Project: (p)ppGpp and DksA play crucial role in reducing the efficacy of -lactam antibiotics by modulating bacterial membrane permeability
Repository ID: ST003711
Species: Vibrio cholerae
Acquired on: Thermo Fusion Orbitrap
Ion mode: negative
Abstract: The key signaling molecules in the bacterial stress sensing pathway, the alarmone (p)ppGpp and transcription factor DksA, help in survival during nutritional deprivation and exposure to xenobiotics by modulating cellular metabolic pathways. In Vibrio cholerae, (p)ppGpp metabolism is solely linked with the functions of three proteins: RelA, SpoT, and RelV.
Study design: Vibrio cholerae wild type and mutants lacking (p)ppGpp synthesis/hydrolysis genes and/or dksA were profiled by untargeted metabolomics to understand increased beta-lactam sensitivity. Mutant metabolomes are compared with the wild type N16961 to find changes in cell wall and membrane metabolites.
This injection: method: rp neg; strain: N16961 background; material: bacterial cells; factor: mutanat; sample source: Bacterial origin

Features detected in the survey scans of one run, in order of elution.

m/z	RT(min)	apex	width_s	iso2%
90.995	4.54	1.2e4	32	-
208.936	4.54	1.1e4	11	-
819.020	4.54	7.0e3	21	-
456.879	4.54	4.8e3	37	-
161.850	4.54	4.2e3	9	-
361.872	4.54	4.0e3	18	-
155.035	4.54	3.7e3	9	-
433.837	4.54	3.4e3	12	-
334.880	4.54	3.0e3	12	-
248.887	4.54	2.7e3	14	-
90.992	4.57	1.3e4	21	-
459.647	4.57	1.1e4	21	-
444.467	4.57	8.6e3	18	-
216.880	4.57	6.7e3	71	-
297.901	4.57	5.0e3	51	-
262.912	4.57	4.1e3	60	-
199.887	4.57	3.2e3	25	-
146.983	4.57	3.0e3	14	-
360.178	4.59	2.0e4	5	-
732.260	4.59	1.4e4	5	-
179.035	4.59	8.3e3	14	-
203.937	4.59	8.2e3	67	-
320.904	4.59	6.9e3	34	-
144.943	4.59	4.9e3	35	-
163.929	4.59	4.3e3	71	-
158.847	4.59	3.8e3	23	-
111.009	4.59	3.3e3	12	-
165.032	4.62	2.8e4	5	-
128.959	4.62	2.3e4	28	-
207.919	4.62	1.4e4	252	-
316.188	4.62	1.4e4	9	-
78.959	4.62	6.8e3	32	-
174.829	4.62	4.8e3	19	-
176.960	4.62	4.3e3	19	-
365.889	4.62	4.1e3	12	-
270.971	4.62	3.8e3	30	-
224.909	4.62	3.8e3	89	-
316.875	4.62	3.7e3	39	-
479.869	4.62	3.5e3	18	-
91.012	4.65	1.2e4	37	-
188.933	4.65	6.5e3	28	-
162.940	4.65	4.5e3	34	-
160.844	4.65	4.2e3	64	-
159.879	4.65	3.8e3	28	-
369.861	4.65	2.8e3	14	-
325.862	4.68	1.5e4	204	-
602.672	4.68	1.2e4	9	-
524.670	4.68	6.5e3	12	-
315.168	4.68	5.8e3	14	-
462.879	4.68	5.1e3	19	-
507.876	4.68	4.4e3	19	-
475.837	4.68	4.3e3	37	-
486.904	4.68	3.1e3	14	-
324.881	4.71	5.6e3	41	-
135.031	4.71	4.3e3	41	-
172.098	4.71	3.8e3	16	-
420.869	4.71	2.9e3	11	-
200.998	4.74	4.5e3	16	-
143.865	4.74	3.8e3	25	-
313.881	4.74	2.8e3	16	-
228.960	4.77	1.9e4	126	-
561.540	4.77	1.8e4	12	-
588.690	4.77	8.7e3	14	-
449.061	4.77	4.7e3	12	-
148.939	4.77	4.6e3	27	-
424.818	4.77	4.2e3	50	-
164.035	4.77	4.2e3	27	-
208.932	4.77	3.3e3	14	-
162.893	4.77	3.3e3	19	-
110.976	4.77	2.4e3	12	-
306.938	4.80	1.6e4	163	-
90.993	4.80	1.5e4	23	-
275.906	4.80	8.7e3	149	-
307.896	4.80	4.8e3	172	-
145.942	4.80	4.3e3	27	-
436.877	4.80	3.4e3	9	-
192.929	4.83	2.4e4	382	-
375.878	4.83	1.6e4	168	-
587.996	4.83	6.2e3	16	-
412.899	4.83	4.5e3	23	-
546.076	4.83	4.3e3	11	-
169.087	4.83	3.3e3	11	-
235.858	4.83	2.9e3	11	-
316.152	4.86	1.3e4	11	-
562.042	4.86	8.1e3	19	-
221.903	4.86	6.3e3	213	-
114.990	4.86	6.0e3	12	-
263.956	4.86	4.0e3	53	-
85.029	4.86	2.9e3	39	-
291.884	4.86	2.8e3	11	-
323.901	4.89	4.8e3	23	-
90.953	4.89	4.1e3	19	-
146.046	4.89	3.4e3	12	-
214.954	4.89	3.3e3	25	-
155.035	4.89	3.2e3	23	-
88.040	4.92	9.0e3	11	-
197.852	4.92	8.5e3	27	-
123.009	4.92	6.8e3	94	-
653.212	4.92	5.8e3	9	-
302.991	4.92	3.7e3	12	-
73.029	4.92	3.4e3	19	-
306.924	4.92	3.4e3	16	-
161.850	4.92	3.2e3	12	-
315.834	4.95	2.4e4	85	-
172.830	4.95	1.2e4	53	-
163.038	4.95	9.6e3	7	-
146.987	4.95	3.3e3	19	-
88.012	4.95	3.3e3	34	-
146.944	4.95	2.9e3	14	-
245.114	4.98	1.7e4	9	-
143.035	4.98	1.0e4	114	-
167.837	4.98	6.7e3	78	-
169.834	4.98	4.7e3	32	-
282.841	4.98	4.4e3	14	-
599.871	4.98	3.9e3	14	-
258.819	4.98	3.9e3	32	-
440.889	4.98	3.8e3	28	-
199.849	4.98	3.2e3	16	-
244.986	4.98	2.8e3	7	-
82.972	5.01	3.2e4	80	-
187.061	5.01	1.1e4	18	-
208.937	5.01	1.0e4	32	-
396.891	5.01	6.3e3	39	-
174.829	5.01	6.0e3	18	-
459.884	5.01	3.7e3	28	-
269.838	5.01	2.9e3	23	-
68.996	5.01	2.9e3	16	-
316.152	5.04	2.7e4	9	-
662.158	5.04	2.5e4	5	-
330.167	5.04	1.3e4	7	-
298.177	5.04	7.8e3	9	-
114.990	5.04	7.3e3	14	-
155.071	5.04	7.1e3	99	-
544.226	5.04	6.4e3	7	-
717.732	5.04	5.8e3	14	-
101.941	5.04	5.2e3	39	-
281.854	5.04	5.1e3	34	-
118.992	5.04	4.8e3	44	-
433.837	5.04	4.4e3	16	-
528.843	5.04	4.3e3	16	-
191.014	5.04	4.0e3	51	-
90.774	5.04	4.0e3	19	-
196.944	5.04	3.9e3	32	-
254.990	5.04	3.9e3	21	-
267.010	5.04	3.7e3	19	-
168.949	5.04	3.2e3	16	-
179.981	5.04	2.9e3	18	-
358.199	5.07	1.9e4	5	-
194.924	5.07	1.1e4	285	-
237.908	5.07	4.0e3	12	-
263.856	5.07	3.8e3	12	-
182.900	5.07	3.2e3	14	-
257.955	5.07	3.1e3	25	-
454.032	5.10	2.4e4	9	-
134.866	5.10	1.1e4	96	-
92.008	5.10	1.0e4	69	-
909.071	5.10	5.9e3	7	-
173.118	5.10	4.4e3	19	-
113.926	5.10	3.4e3	23	-
323.089	5.13	3.1e4	7	-
335.891	5.13	1.8e4	195	-
91.235	5.13	5.0e3	18	-
511.793	5.13	4.4e3	41	-
130.944	5.16	3.0e4	71	-
207.976	5.16	4.9e3	75	-
222.950	5.16	4.8e3	37	-
357.873	5.16	2.9e3	32	-
90.993	5.18	1.5e4	11	-
177.040	5.18	4.4e3	92	-
269.212	5.18	4.1e3	18	-
345.061	5.21	2.5e4	7	-
445.059	5.21	2.2e4	7	-
91.014	5.21	1.4e4	9	-
192.993	5.21	6.4e3	206	-
73.029	5.21	4.4e3	9	-
334.880	5.21	3.6e3	35	-
185.118	5.21	3.3e3	16	-
430.012	5.24	1.3e4	25	-
111.009	5.24	4.6e3	14	-
172.958	5.24	4.2e3	46	-
126.881	5.24	4.0e3	41	-
485.273	5.27	3.1e4	5	-
750.211	5.27	3.0e4	5	-
772.193	5.27	1.3e4	5	-
783.317	5.27	8.0e3	11	-
222.950	5.27	3.8e3	23	-
203.886	5.27	3.5e3	25	-
279.867	5.27	3.3e3	12	-
289.934	5.27	3.2e3	18	-
266.851	5.27	2.8e3	19	-
238.937	5.30	6.3e3	230	-
91.235	5.30	4.9e3	14	-
373.173	5.30	4.7e3	7	-
91.054	5.30	3.8e3	16	-
176.960	5.30	3.4e3	11	-
174.829	5.33	5.2e3	9	-
488.476	5.33	4.3e3	11	-
253.827	5.33	4.2e3	80	-
271.929	5.33	2.6e3	19	-
112.999	5.36	1.4e4	5	-
90.995	5.36	1.0e4	23	-
196.011	5.36	6.9e3	14	-
356.831	5.36	4.1e3	18	-
475.838	5.36	3.8e3	11	-
154.014	5.36	3.3e3	14	-
135.050	5.36	3.1e3	16	-
208.937	5.39	1.0e4	30	-
425.569	5.39	6.6e3	20	-
320.865	5.39	4.8e3	53	-
88.988	5.39	4.8e3	112	-
218.989	5.39	3.4e3	9	-
163.929	5.39	3.4e3	29	-
417.900	5.39	2.5e3	18	-
339.058	5.42	3.0e4	5	-
91.011	5.42	1.3e4	16	-
90.773	5.42	4.7e3	37	-
141.019	5.42	4.1e3	39	-
102.933	5.42	4.0e3	37	-
111.009	5.42	3.4e3	12	-
413.882	5.42	3.4e3	43	-
543.825	5.42	3.1e3	12	-
130.944	5.45	3.0e4	16	-
309.084	5.45	3.0e4	7	-
177.957	5.45	1.6e4	220	-
157.051	5.45	1.1e4	284	-
174.828	5.45	6.4e3	20	-
198.936	5.45	4.8e3	119	-
244.986	5.45	4.2e3	30	-
229.156	5.48	3.5e4	7	-
439.889	5.48	7.5e3	105	-
384.042	5.48	6.0e3	18	-
622.120	5.48	4.9e3	12	-
235.909	5.48	4.2e3	39	-
161.850	5.48	3.8e3	27	-
205.029	5.48	3.2e3	16	-
107.994	5.48	3.1e3	21	-
181.051	5.51	1.4e4	5	-
292.131	5.51	9.1e3	12	-
91.235	5.51	8.4e3	14	-
90.773	5.51	7.0e3	43	-
171.103	5.51	5.5e3	213	-
169.834	5.51	5.3e3	92	-
367.052	5.51	4.9e3	16	-
365.889	5.51	4.8e3	25	-
367.919	5.51	3.8e3	16	-
313.938	5.51	3.7e3	21	-
88.012	5.51	2.8e3	20	-
748.195	5.54	2.0e4	5	-
728.153	5.54	1.7e4	5	-
770.177	5.54	1.3e4	7	-
219.087	5.54	7.9e3	9	-
320.904	5.54	5.1e3	27	-
145.942	5.54	4.0e3	21	-
438.874	5.54	3.1e3	16	-
263.956	5.54	3.1e3	14	-
148.939	5.54	2.7e3	14	-
558.055	5.57	1.9e4	9	-
90.993	5.57	1.6e4	25	-
316.152	5.57	6.1e3	20	-
420.841	5.57	5.9e3	46	-
101.941	5.57	5.1e3	75	-
584.174	5.57	4.2e3	21	-
224.999	5.57	4.0e3	28	-
183.030	5.60	2.7e4	7	-
170.833	5.60	2.4e4	255	-
249.002	5.60	2.0e4	5	-
113.926	5.60	4.4e3	16	-
530.867	5.60	4.2e3	20	-
385.874	5.60	3.6e3	11	-
91.014	5.63	1.5e4	21	-
172.007	5.63	8.6e3	7	-
292.909	5.63	5.3e3	32	-
196.005	5.63	5.2e3	9	-
162.940	5.63	4.9e3	46	-
222.984	5.63	4.2e3	43	-
269.838	5.63	4.1e3	21	-
242.888	5.63	4.0e3	18	-
237.908	5.63	3.8e3	16	-
73.029	5.63	3.4e3	18	-
96.960	5.66	3.5e4	43	-
330.167	5.66	9.3e3	13	-
100.004	5.66	3.5e3	16	-
122.894	5.66	3.1e3	25	-
90.953	5.66	3.0e3	34	-
130.944	5.69	3.3e4	16	-
360.178	5.69	2.8e4	7	-
179.035	5.69	4.2e3	16	-
187.934	5.69	3.8e3	21	-
420.869	5.69	3.8e3	21	-
298.888	5.69	3.8e3	29	-
271.835	5.69	3.7e3	34	-
91.054	5.69	3.4e3	68	-
112.040	5.69	3.4e3	14	-
324.943	5.69	3.0e3	18	-
156.067	5.69	2.8e3	11	-
134.047	5.72	3.4e4	41	-
90.992	5.72	1.2e4	32	-
388.891	5.72	6.7e3	142	-
365.884	5.72	4.7e3	34	-
262.912	5.72	4.0e3	23	-
149.003	5.72	3.9e3	14	-
76.012	5.72	3.2e3	20	-
158.082	5.75	1.4e4	138	-
421.884	5.75	6.1e3	105	-
303.896	5.75	2.7e3	16	-
201.889	5.78	5.9e3	37	-
135.031	5.78	4.3e3	44	-
243.947	5.78	3.9e3	9	-
403.879	5.78	3.7e3	36	-
254.990	5.78	2.7e3	12	-
790.067	5.81	3.4e4	9	-
394.530	5.81	2.6e4	9	-
298.177	5.81	2.3e4	9	-
808.077	5.81	2.2e4	9	-
195.855	5.81	7.0e3	105	-
596.667	5.81	5.4e3	14	-
193.952	5.81	4.5e3	23	-
184.950	5.81	4.4e3	87	-
146.988	5.81	4.2e3	76	-
245.895	5.81	3.3e3	28	-
230.900	5.81	3.1e3	16	-
312.193	5.84	1.2e4	9	-
472.241	5.84	1.1e4	7	-
146.983	5.84	4.7e3	18	-
433.837	5.84	4.2e3	68	-
547.857	5.84	4.1e3	18	-
126.979	5.84	3.9e3	16	-
228.903	5.87	3.9e3	23	-
417.900	5.87	3.8e3	27	-
112.971	5.87	3.2e3	23	-
271.929	5.87	2.9e3	12	-
330.098	5.90	3.5e4	7	-
181.977	5.90	4.8e3	16	-
385.874	5.90	3.1e3	11	-
424.818	5.90	3.0e3	16	-
443.866	5.93	1.1e4	128	-
273.034	5.93	7.3e3	11	-
365.889	5.93	6.4e3	48	-
200.998	5.93	3.9e3	11	-
364.878	5.93	3.7e3	39	-
143.108	5.93	3.3e3	14	-
153.056	5.93	2.8e3	11	-
91.014	5.96	1.0e4	16	-
136.863	5.96	5.8e3	11	-
124.040	5.96	4.6e3	18	-
498.916	5.96	4.2e3	20	-
376.904	5.96	3.8e3	23	-
339.878	5.96	3.5e3	23	-
138.056	5.99	1.9e4	7	-
90.993	5.99	1.6e4	23	-
343.894	5.99	7.1e3	179	-
507.876	5.99	5.0e3	119	-
401.853	5.99	4.5e3	55	-
250.995	5.99	3.4e3	21	-
572.852	5.99	3.3e3	18	-
254.927	5.99	3.3e3	14	-
151.040	5.99	3.2e3	27	-
553.875	5.99	3.0e3	16	-
269.067	6.01	1.3e4	7	-
269.845	6.01	4.8e3	87	-
357.251	6.01	4.3e3	7	-
272.981	6.01	4.0e3	50	-
100.004	6.01	3.7e3	16	-
134.988	6.01	3.3e3	18	-
201.113	6.01	3.2e3	11	-
198.923	6.01	3.2e3	19	-
139.076	6.04	2.4e4	18	-
232.119	6.04	7.6e3	7	-
88.012	6.04	3.7e3	21	-
536.885	6.04	3.5e3	18	-
164.035	6.04	3.1e3	37	-
259.130	6.07	1.9e4	9	-
806.132	6.07	1.7e4	5	-
90.995	6.07	1.0e4	48	-
270.971	6.07	4.3e3	39	-
321.904	6.07	3.9e3	25	-
211.915	6.07	3.8e3	41	-
357.873	6.07	3.7e3	12	-
139.040	6.07	3.3e3	25	-
289.934	6.07	3.0e3	9	-
268.044	6.07	2.8e3	12	-
163.847	6.07	2.8e3	14	-
112.004	6.10	3.2e3	21	-
284.925	6.10	3.2e3	18	-
117.919	6.10	3.1e3	27	-
146.983	6.13	4.5e3	23	-
244.986	6.13	4.1e3	18	-
91.234	6.13	3.4e3	16	-
159.982	6.13	3.2e3	37	-
197.043	6.16	1.4e4	7	-
91.235	6.16	6.5e3	23	-
280.938	6.16	6.5e3	21	-
438.874	6.16	5.1e3	78	-
182.897	6.16	4.8e3	21	-
485.887	6.16	4.8e3	41	-
191.014	6.16	4.3e3	30	-
272.912	6.16	4.0e3	34	-
187.874	6.16	4.0e3	16	-
275.919	6.16	3.9e3	39	-
329.849	6.16	3.7e3	16	-
